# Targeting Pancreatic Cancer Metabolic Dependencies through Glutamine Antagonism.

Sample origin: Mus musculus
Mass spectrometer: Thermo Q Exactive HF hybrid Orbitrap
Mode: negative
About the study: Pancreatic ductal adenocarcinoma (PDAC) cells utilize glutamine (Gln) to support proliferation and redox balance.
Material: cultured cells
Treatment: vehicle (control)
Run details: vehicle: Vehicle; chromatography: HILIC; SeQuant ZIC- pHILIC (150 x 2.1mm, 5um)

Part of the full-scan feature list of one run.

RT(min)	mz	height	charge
7.51	329.047	3.2e4	-
7.51	216.942	3.0e4	-
7.53	82.953	1.5e5	-
7.53	306.057	5.8e4	-
7.56	301.999	3.4e4	-
7.58	478.160	1.2e5	-
7.58	78.063	5.3e4	-
7.60	94.963	6.9e4	-
7.60	106.040	5.1e4	-
7.60	247.093	5.1e4	-
7.60	418.097	4.8e4	-
7.60	487.961	3.8e4	-
7.60	78.076	2.8e4	-
7.62	557.134	8.3e4	1
7.62	78.061	6.1e4	-
7.62	157.122	3.9e4	-
7.62	78.084	3.3e4	-
7.64	135.002	1.5e5	-
7.64	78.094	2.6e4	-
7.67	121.989	7.1e4	-
7.67	78.084	6.4e4	-
7.67	193.071	4.3e4	-
7.67	78.096	2.7e4	-
7.67	479.163	2.7e4	-
7.69	396.115	1.2e5	1
7.69	78.061	7.7e4	-
7.69	122.010	6.5e4	-
7.69	267.995	6.2e4	-
7.69	78.073	5.3e4	-
7.69	136.027	3.1e4	-
7.69	165.978	3.0e4	-
7.71	121.966	8.1e4	-
7.71	121.988	6.4e4	-
7.71	78.072	5.6e4	-
7.71	487.952	4.8e4	-
7.71	743.403	3.8e4	-
7.71	150.016	3.3e4	-
7.71	176.055	2.7e4	-
7.71	143.106	2.6e4	-
7.73	122.012	6.3e4	-
7.73	543.138	5.2e4	-
7.73	78.085	4.6e4	-
7.73	322.113	3.1e4	-
7.73	129.031	2.7e4	-
7.73	134.022	2.5e4	-
7.75	128.010	1.7e5	-
7.75	135.059	1.4e5	-
7.75	121.989	9.0e4	-
7.75	137.133	8.6e4	-
7.75	166.093	7.7e4	-
7.75	121.968	7.5e4	-
7.75	78.062	7.2e4	-
7.75	598.148	5.2e4	1
7.75	78.084	5.1e4	-
7.75	266.045	4.6e4	-
7.77	155.009	1.1e5	1
7.77	130.113	1.0e5	-
7.77	78.085	7.4e4	-
7.77	94.996	7.0e4	-
7.77	152.918	6.9e4	-
7.77	78.074	5.3e4	-
7.77	157.122	4.5e4	-
7.77	268.107	4.4e4	-
7.77	91.036	3.9e4	-
7.77	339.122	3.2e4	-
7.77	78.051	2.5e4	-
7.79	130.112	9.5e4	-
7.79	121.990	8.6e4	-
7.79	137.074	8.3e4	-
7.79	122.012	7.2e4	-
7.79	166.014	6.6e4	-
7.79	78.062	6.2e4	-
7.79	121.996	2.9e4	-
7.79	78.078	2.9e4	-
7.79	146.932	2.8e4	-
7.79	121.986	2.6e4	-
7.82	244.093	6.1e4	-
7.82	78.073	5.7e4	-
7.82	303.232	3.0e4	-
7.82	78.096	2.9e4	-
7.82	241.851	2.6e4	-
7.82	112.984	2.5e4	-
7.84	137.132	7.8e4	-
7.84	78.062	5.3e4	-
7.84	78.074	5.0e4	-
7.84	121.992	3.4e4	-
7.84	146.997	2.8e4	-
7.84	78.086	2.7e4	-
7.84	78.096	2.5e4	-
7.86	172.957	1.3e5	-
7.86	91.039	4.1e4	-
7.86	313.930	4.0e4	-
7.86	306.057	3.6e4	-
7.88	267.155	1.2e5	-
7.88	130.059	9.6e4	-
7.88	137.075	8.3e4	-
7.88	78.073	4.3e4	-
7.88	78.063	3.9e4	-
7.88	709.607	2.8e4	1
7.88	103.039	2.6e4	-
7.91	165.978	4.6e4	-
7.91	388.182	4.3e4	1
7.91	127.896	3.3e4	-
7.93	213.012	6.4e4	-
7.93	146.998	2.6e4	-
7.95	166.015	7.2e4	-
7.95	235.953	4.7e4	-
7.95	91.005	3.8e4	-
7.95	127.896	3.2e4	-
7.95	121.968	2.7e4	-
8.00	121.987	3.9e4	-
8.00	212.987	3.2e4	-
8.00	78.083	2.9e4	-
8.00	78.061	2.8e4	-
8.00	415.230	2.7e4	1
8.00	159.886	2.5e4	-
8.02	187.072	2.5e4	-
8.07	136.861	3.0e4	-
8.10	121.988	3.4e4	-
8.10	154.092	3.1e4	-
8.13	153.053	4.4e4	-
8.13	231.023	3.1e4	-
8.13	174.098	2.9e4	-
8.13	78.084	2.8e4	-
8.15	134.864	1.2e5	-
8.15	322.008	3.5e4	-
8.15	126.018	3.0e4	-
8.17	94.996	8.6e4	-
8.17	166.091	7.8e4	-
8.17	328.022	7.6e4	1
8.17	156.052	4.0e4	-
8.17	192.033	2.5e4	-
8.19	196.000	3.2e4	-
8.21	98.023	1.0e5	-
8.21	203.066	3.6e4	-
8.23	167.057	1.2e5	-
8.23	94.962	9.0e4	-
8.23	146.013	7.7e4	-
8.23	157.122	3.4e4	-
8.26	94.997	7.5e4	-
8.26	166.015	7.5e4	-
8.26	127.983	7.3e4	-
8.26	166.093	6.6e4	-
8.26	159.077	6.1e4	-
8.26	146.077	5.8e4	-
8.26	89.041	5.5e4	-
8.26	241.107	5.0e4	-
8.26	137.035	4.2e4	-
8.26	76.957	2.5e4	-
8.28	93.044	2.8e4	-
8.30	122.011	2.6e4	-
8.32	215.837	1.3e5	-
8.32	166.014	7.8e4	-
8.32	78.084	2.7e4	-
8.34	127.982	1.0e5	-
8.34	137.034	6.0e4	-
8.34	217.835	3.9e4	-
8.39	124.990	3.7e4	-
8.41	185.021	1.4e5	-
8.41	110.035	5.1e4	-
8.41	283.077	4.9e4	1
8.41	349.099	4.7e4	-
8.43	256.058	4.5e4	-
8.45	169.097	1.2e5	-
8.45	264.059	5.0e4	-
8.45	121.989	3.6e4	-
8.45	215.022	2.6e4	-
8.45	172.915	2.5e4	-
8.45	227.091	2.5e4	-
8.47	94.996	9.0e4	-
8.47	222.097	5.1e4	-
8.47	155.045	4.6e4	-
8.47	157.050	2.7e4	-
8.49	189.087	1.7e5	-
8.49	168.049	1.1e5	-
8.49	199.037	9.1e4	-
8.49	166.092	7.6e4	-
8.52	165.018	4.8e4	-
8.52	224.803	3.1e4	-
8.52	121.989	3.0e4	-
8.52	135.030	3.0e4	-
8.59	94.996	9.3e4	-
8.59	121.988	3.9e4	-
8.59	78.084	2.7e4	-
8.61	166.092	7.8e4	-
8.61	151.058	4.5e4	-
8.61	171.105	3.5e4	-
8.61	91.036	3.5e4	-
8.61	171.024	2.8e4	-
8.61	172.998	2.5e4	-
8.61	76.981	2.5e4	-
8.63	78.060	2.9e4	-
8.65	127.983	1.1e5	-
8.65	96.976	1.1e5	-
8.65	94.963	1.0e5	-
8.65	166.015	7.6e4	-
8.67	206.046	6.3e4	-
8.67	185.092	5.8e4	-
8.67	75.008	5.7e4	-
8.67	152.028	4.1e4	-
